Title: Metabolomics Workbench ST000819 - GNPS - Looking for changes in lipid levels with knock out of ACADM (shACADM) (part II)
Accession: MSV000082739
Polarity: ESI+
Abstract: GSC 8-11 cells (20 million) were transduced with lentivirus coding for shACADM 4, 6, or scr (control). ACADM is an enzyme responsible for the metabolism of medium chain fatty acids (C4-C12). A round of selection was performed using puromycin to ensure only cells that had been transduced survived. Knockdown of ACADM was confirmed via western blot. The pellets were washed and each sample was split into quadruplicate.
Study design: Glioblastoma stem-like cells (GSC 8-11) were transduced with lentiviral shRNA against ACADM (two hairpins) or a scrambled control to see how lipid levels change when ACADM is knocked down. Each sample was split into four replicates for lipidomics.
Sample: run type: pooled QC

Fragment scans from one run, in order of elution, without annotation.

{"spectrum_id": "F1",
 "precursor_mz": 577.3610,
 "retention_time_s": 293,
 "peakList": [[121.029,6.0],[167.030,16.6],[172.062,5.3],[179.042,13.6],[197.036,7.6],[214.068,5.9],[215.065,7.9],[256.078,8.7],[264.263,33.7],[264.271,34.6],[274.088,100.0],[292.103,60.9],[331.113,7.4],[413.264,12.4],[502.509,33.4],[517.297,4.6],[520.473,6.2],[520.503,87.9],[520.531,27.8],[538.511,28.3],[577.364,25.8]]}

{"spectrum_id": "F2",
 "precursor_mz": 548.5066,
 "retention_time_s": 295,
 "peakList": [[88.113,1.2],[101.112,5.7],[102.127,31.1],[119.083,2.7],[210.187,15.7],[211.185,10.3],[227.215,8.4],[317.108,5.0],[376.394,7.3],[447.376,21.3],[447.410,2.7],[449.385,4.0],[489.255,2.8],[531.264,13.0],[531.491,5.8],[548.513,100.0]]}

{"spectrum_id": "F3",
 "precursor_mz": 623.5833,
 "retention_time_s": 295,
 "peakList": [[59.064,13.5],[81.072,0.9],[271.211,0.9],[272.214,0.9],[279.114,3.5],[286.247,10.1],[335.184,5.7],[337.262,1.0],[337.280,2.9],[482.424,4.6],[482.448,4.6],[510.185,2.3],[511.207,1.2],[530.465,1.2],[547.520,11.6],[566.246,3.7],[623.579,100.0]]}

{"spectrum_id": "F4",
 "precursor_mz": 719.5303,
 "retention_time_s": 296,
 "peakList": [[99.092,2.9],[184.073,14.4],[185.073,0.9],[186.079,0.8],[219.172,1.0],[391.136,0.6],[468.310,9.3],[496.339,1.7],[536.464,12.5],[578.503,2.1],[604.518,1.4],[604.538,4.8],[659.463,0.8],[659.487,4.1],[702.492,0.8],[719.540,100.0]]}

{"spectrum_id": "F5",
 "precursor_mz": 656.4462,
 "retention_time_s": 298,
 "peakList": [[119.086,19.1],[591.368,3.4],[639.321,9.2],[639.426,100.0],[639.505,4.3]]}

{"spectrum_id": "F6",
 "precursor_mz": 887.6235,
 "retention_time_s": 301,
 "peakList": [[88.112,10.6],[204.086,5.3],[366.142,21.0],[367.137,5.8],[385.275,12.6],[386.280,10.7],[387.288,13.5],[388.287,16.3],[455.313,11.2],[512.201,23.9],[513.191,6.5],[520.510,6.3],[671.500,6.7],[697.512,5.3],[698.500,6.3],[699.522,3.4],[797.455,3.9],[827.460,4.3],[834.524,8.3],[852.515,12.0],[862.618,4.8],[863.625,14.1],[870.478,52.1],[870.551,5.9],[877.323,10.5],[878.334,7.1],[878.991,12.8],[887.615,100.0]]}

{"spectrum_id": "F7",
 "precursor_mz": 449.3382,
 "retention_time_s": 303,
 "peakList": [[59.063,54.4],[403.395,2.5],[431.381,6.3],[449.337,100.0]]}

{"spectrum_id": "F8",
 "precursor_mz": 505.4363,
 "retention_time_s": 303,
 "peakList": [[59.063,22.6],[59.084,1.0],[115.086,0.9],[165.090,1.1],[217.124,0.9],[231.139,2.2],[427.351,9.7],[445.367,1.1],[447.384,4.3],[487.381,12.7],[505.432,100.0]]}

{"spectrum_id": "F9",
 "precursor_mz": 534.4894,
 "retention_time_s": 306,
 "peakList": [[59.063,9.9],[88.113,43.8],[102.127,8.6],[197.124,2.2],[397.043,6.2],[447.383,20.6],[517.242,4.7],[534.491,100.0]]}

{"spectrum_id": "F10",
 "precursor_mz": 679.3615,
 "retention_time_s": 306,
 "peakList": [[125.000,4.4],[184.072,100.0],[185.076,39.1],[677.332,4.5],[679.362,18.3]]}

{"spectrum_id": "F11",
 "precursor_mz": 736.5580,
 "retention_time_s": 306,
 "peakList": [[184.073,16.2],[678.506,100.0],[736.560,20.0]]}

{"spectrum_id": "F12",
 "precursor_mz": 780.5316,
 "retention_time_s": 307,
 "peakList": [[184.074,16.6],[185.077,2.2],[264.265,1.4],[337.280,1.0],[396.186,1.0],[451.298,1.0],[520.518,2.0],[537.335,1.1],[552.251,1.8],[588.270,1.2],[622.407,2.2],[650.425,1.0],[678.508,13.3],[679.511,27.4],[682.539,1.7],[682.562,7.0],[700.496,1.5],[700.556,1.9],[700.584,2.1],[720.440,1.2],[722.514,1.0],[722.537,1.2],[736.479,3.1],[758.471,1.2],[762.510,2.0],[780.542,100.0]]}
